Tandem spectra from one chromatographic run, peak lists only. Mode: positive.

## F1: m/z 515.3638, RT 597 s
strong (>30%): 295.1492 513.3391 513.3793
medium (5-30%): 184.8851 216.1062 267.1349 317.2999 338.6790 346.0320 379.1470 413.2396 433.3506 457.2670 469.3042 469.3534 477.8230 495.8434 512.2571 512.5122 513.4942

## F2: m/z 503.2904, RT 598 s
strong (>30%): 503.2838
medium (5-30%): 107.9661 174.0733 457.2776 458.2667 459.2716 501.3369
weak (<5%): 98.9828 165.9277 183.0632 186.9889 249.0246 276.1215 336.9903 345.1928 355.2780 431.1397 457.2208 495.8434 501.2899

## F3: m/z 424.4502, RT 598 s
strong (>30%): 424.4544
medium (5-30%): 200.1993 203.1131 223.1149 338.2234 377.3197 379.3091 410.3241 422.3737

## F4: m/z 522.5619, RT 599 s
strong (>30%): 522.5609
medium (5-30%): 86.0844 115.9756 255.2164 262.2664 270.2822 275.2020 284.2935 330.8393 339.3146 366.4543 410.8244 479.3227 519.3370 519.4871 520.3090 520.4818
weak (<5%): 213.1487 310.8099 416.0393 465.2661 501.0045 520.4264

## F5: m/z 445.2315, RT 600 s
strong (>30%): 399.2277 443.2996 443.3329
medium (5-30%): 146.1025 190.8932 341.1901 353.2282 365.2209 371.2103 429.3380 442.3994 443.1462 443.2527

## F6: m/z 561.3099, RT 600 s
strong (>30%): 310.3106 559.3876 559.5161
medium (5-30%): 282.2753 335.3027 395.1107 395.2181 415.2254 419.2228 447.8654 457.2686 469.3030 513.3284 515.3186 516.3204 516.7904 517.7245 522.2905 522.4844 525.2927 558.3749 558.4408
weak (<5%): 226.9295 300.3152 517.3215 558.4039

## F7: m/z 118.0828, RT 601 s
strong (>30%): 118.0854
medium (5-30%): 76.9309

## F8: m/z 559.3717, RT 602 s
strong (>30%): 117.0855 133.0793 189.0064 219.1624 259.1364 261.1756 300.0958 332.7702 387.1644 388.9732 457.2818 473.2646 515.2709 515.3134 540.3479 556.3656 557.3832
medium (5-30%): 181.0872 469.3064 472.3355 513.3312 556.2891 557.4332

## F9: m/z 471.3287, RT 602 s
strong (>30%): 471.3323
medium (5-30%): 242.2869 370.2413 411.3961 426.3284 465.1263 468.4160 468.5387 469.3050
weak (<5%): 303.1196 425.3167 430.9448 441.2786 469.2348 469.4825

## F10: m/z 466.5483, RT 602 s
strong (>30%): 85.1018 98.9822 239.0947 239.1565 240.1511 267.1461 365.2638 368.3410 407.1650 421.3446 422.0260 423.3228 463.2865 463.3830
medium (5-30%): 210.9927 409.2468

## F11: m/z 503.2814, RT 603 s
strong (>30%): 503.2811
medium (5-30%): 150.9975 341.2191 437.2099 457.2769 458.2895 501.3351
weak (<5%): 184.9953 197.9702 216.9182 248.8565 301.0254 311.2926 330.1188 399.2288 400.2394 501.3913

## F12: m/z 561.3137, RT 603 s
strong (>30%): 559.3788
medium (5-30%): 101.0714 139.0737 175.1357 190.8980 217.1755 225.1096 244.1633 282.2773 309.3480 327.3398 473.2423 479.2943 515.3074 516.3267 518.3981 539.3383 557.9269 559.5237
weak (<5%): 310.3041 343.1725 439.2051 496.9545 515.5460 558.4218 558.4696 559.4735

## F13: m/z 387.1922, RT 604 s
strong (>30%): 341.1930 385.2572
medium (5-30%): 168.0714 191.8638 223.0630 225.0494 283.1460 296.1924 299.1400 342.2054 344.3881 368.2899

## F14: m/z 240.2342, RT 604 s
strong (>30%): 85.1003 123.0413 181.1987 186.9947 198.2227

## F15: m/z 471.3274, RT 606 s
strong (>30%): 471.3285
medium (5-30%): 149.1338 303.0121 406.3295 468.8319 469.3125
weak (<5%): 90.9758 162.9845 205.1006 234.1594 243.0733 261.1537 302.9800 304.0392 304.1156 311.2963 330.0854 369.7914 387.2121 396.8002 405.1751 408.2497 468.2709 468.4876

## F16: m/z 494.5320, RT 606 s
strong (>30%): 494.5272
medium (5-30%): 89.0569 98.9844 115.0714 157.1214 158.9437 158.9630 197.8902 255.2312 268.2960 285.8152 290.8075 296.3293 318.7950 325.0898 337.1902 354.9726 375.2237 453.3287 479.4950 489.8147 490.5070 491.2964 491.5396 492.3682 492.5546

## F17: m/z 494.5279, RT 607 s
strong (>30%): 494.5304
medium (5-30%): 87.0415 131.0313 175.1443 187.0232 214.2202 267.1754 274.8072 284.2872 353.2724 414.2768 427.0027 435.2840 436.3870 437.1815 437.2072 446.9323 474.0205 488.4835 489.8227 491.3731 491.9818 492.5594 492.9928
weak (<5%): 203.1167 325.0554 427.7471 432.8672 453.3136 487.8197

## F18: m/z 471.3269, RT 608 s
strong (>30%): 471.3306
medium (5-30%): 147.1181 166.0547 171.1354 187.1494 201.1700 231.0831 343.1197 408.2422 425.1448 449.0115 468.4804 468.5504
weak (<5%): 245.9310 405.1729 422.9477 425.3194 468.3491 468.4509 469.3026

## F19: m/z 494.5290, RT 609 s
strong (>30%): 494.5329
medium (5-30%): 87.0436 90.9768 117.0888 187.0402 190.0962 203.1243 221.1245 223.0489 226.8916 229.8073 253.8192 254.9707 262.8000 263.1305 271.2802 279.8164 287.2419 314.8200 324.1795 336.8115 343.0740 343.3006 345.2148 355.8127 363.1685 412.9886 435.2322 441.2121 454.3266 471.8010 489.8056 489.8419

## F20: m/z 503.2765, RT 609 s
strong (>30%): 457.2675 501.2110 501.3658
medium (5-30%): 115.9658 177.0756 183.0652 247.1677 331.1951 336.9851 353.2242 400.2299 437.1924 501.1124

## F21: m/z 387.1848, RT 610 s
strong (>30%): 341.1888 385.2587
medium (5-30%): 80.9493 168.0377 174.9980 198.0857 219.0207 283.1542 339.3368 341.0808 343.1918 385.1900 385.3071 385.3362

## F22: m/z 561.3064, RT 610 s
strong (>30%): 559.3792
medium (5-30%): 87.0439 113.0853 143.0329 210.8911 282.2848 310.3142 411.2765 415.4221 515.3131 559.1389 559.2753 559.5147
weak (<5%): 184.0682 237.9751 299.3153 322.9753 346.2519 396.1171 438.4067 522.7708 540.9099

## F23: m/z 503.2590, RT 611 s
strong (>30%): 84.0392 87.0897 129.0556 273.1215 285.0759 357.1906 368.9706 396.9766 401.2289 433.7555 437.1926 445.2812 457.2762 458.2402 473.3013 497.7179 499.0436 500.3260 501.3437 501.3791 501.4213

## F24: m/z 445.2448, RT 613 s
strong (>30%): 445.2431
medium (5-30%): 130.0286 261.1258 277.1323 299.1440 339.2861 399.2367 425.3294 443.2975 443.3342
weak (<5%): 107.9612 396.9496 443.2607

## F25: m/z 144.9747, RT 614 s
strong (>30%): 121.9646
medium (5-30%): 122.9683 131.9607
weak (<5%): 103.9533 123.9652

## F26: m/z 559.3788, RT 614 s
strong (>30%): 559.3825
medium (5-30%): 87.0425 157.1232 230.9464 291.1086 406.3666 515.3119 527.2226 533.4100 535.7667 556.3955 557.3599 557.4811
weak (<5%): 115.9635 190.1632 203.1111 253.0043 425.2298 451.9637 457.2744 469.3139 470.3109 485.2331 490.9833 499.3495 514.9937 516.9641 518.3493 540.4274 543.4356 556.5044 557.6364

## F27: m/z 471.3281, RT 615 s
strong (>30%): 471.3293
medium (5-30%): 231.2113 469.3538
weak (<5%): 98.9879 215.7937 282.2763 336.7361 349.1879 389.3126 425.2894 468.3130 469.4254

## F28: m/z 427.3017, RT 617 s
strong (>30%): 427.3039
medium (5-30%): 167.0686 365.1708 368.1994 384.3592 385.1949 424.4705
weak (<5%): 391.1467 423.9584

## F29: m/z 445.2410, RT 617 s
strong (>30%): 445.2418
medium (5-30%): 399.2410 443.3025 443.3311
weak (<5%): 107.9650 111.1143 187.0425 265.1667 295.1941 299.1584 341.2044 350.9955 378.9888 381.2225 384.2581 387.0133 389.3040 389.7367 391.7035 400.2354 443.0010 443.0583 443.1252

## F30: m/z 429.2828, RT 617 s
strong (>30%): 427.2986 429.2834
medium (5-30%): 148.0750 161.0849 178.0651 205.1177 257.2161 385.3406 405.9633 426.9875 427.1815 427.4125

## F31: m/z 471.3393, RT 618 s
strong (>30%): 174.0232 175.8493 195.0052 229.2067 264.8133 321.1608 411.1966 419.2260 423.3323 433.2068 445.9502 446.6683 451.3241 468.5470 468.8038 468.9765 469.2587 469.2980 469.3824

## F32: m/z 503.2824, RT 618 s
strong (>30%): 503.2794
medium (5-30%): 223.1344 425.3769 457.2804 458.2754 501.3392
weak (<5%): 133.9690 182.8928 205.1961 282.2999 363.7886 399.2288 404.2509 432.9963 465.3916 488.4848 495.8222 499.1231 500.3676 500.4478 500.9785

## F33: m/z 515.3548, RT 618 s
strong (>30%): 515.3558
medium (5-30%): 266.2378 347.1340 368.9550 371.1989 411.2776 469.3156 512.5084 513.3334 513.4175
weak (<5%): 89.0562 205.1033 226.8914 283.2624 313.2917 345.2190 378.1934 385.0262 419.3111 470.2931 494.2404 513.4947

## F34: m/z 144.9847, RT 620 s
strong (>30%): 121.9651 144.9815
medium (5-30%): 131.9615

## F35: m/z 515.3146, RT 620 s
strong (>30%): 81.0307 121.0243 237.1461 283.2579 327.2019 426.7950 445.2364 446.9666 460.0436 470.3224 471.3160 485.7452 495.8294 511.5632 512.3792 512.5126 513.3481

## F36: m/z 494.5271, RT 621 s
strong (>30%): 494.5248
medium (5-30%): 87.0409 98.9880 99.1152 115.0739 133.0903 157.1300 175.1558 238.0732 242.2504 266.1403 270.2813 271.3138 282.2780 287.0752 293.1057 336.7982 368.9822 372.0315 373.2307 401.9457 415.2163 444.7978 449.9808 470.9456 481.8156 489.7978 489.8337 492.4515 492.5070 492.5470

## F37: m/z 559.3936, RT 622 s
strong (>30%): 87.0457 99.0801 100.0826 107.0799 135.9689 226.1199 231.1653 373.2379 388.9904 394.9922 408.8256 469.3149 515.3214 516.3264 541.4204 556.0861 556.3746 556.4254 556.5072 556.5406 556.9089 557.2645 557.3621 557.4551
medium (5-30%): 159.0281 182.0026 184.0654 198.0847 201.9747 204.1285 255.1591 344.2384 415.2356 532.9969 536.9235 556.2157

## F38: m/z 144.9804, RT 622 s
strong (>30%): 121.9654
medium (5-30%): 131.9595 144.9805

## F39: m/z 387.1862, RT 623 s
strong (>30%): 205.1378 207.0574 244.0229 341.1920 385.2569 385.2978
medium (5-30%): 98.0587 371.2299 385.0765

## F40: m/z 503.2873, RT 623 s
strong (>30%): 503.2823
medium (5-30%): 101.0683 117.0869 168.9994 255.2322 341.2133 399.2449 432.9809 457.2744 462.9788 500.2492 501.2996 501.3401
weak (<5%): 151.0088 246.2332 248.8900 261.2084 282.2762 333.8433 357.2564 455.3188 500.3728

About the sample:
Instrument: maXis
Study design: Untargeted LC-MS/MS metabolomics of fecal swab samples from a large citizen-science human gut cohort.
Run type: blank
Dataset: AmericanGut3K dataset
Accession: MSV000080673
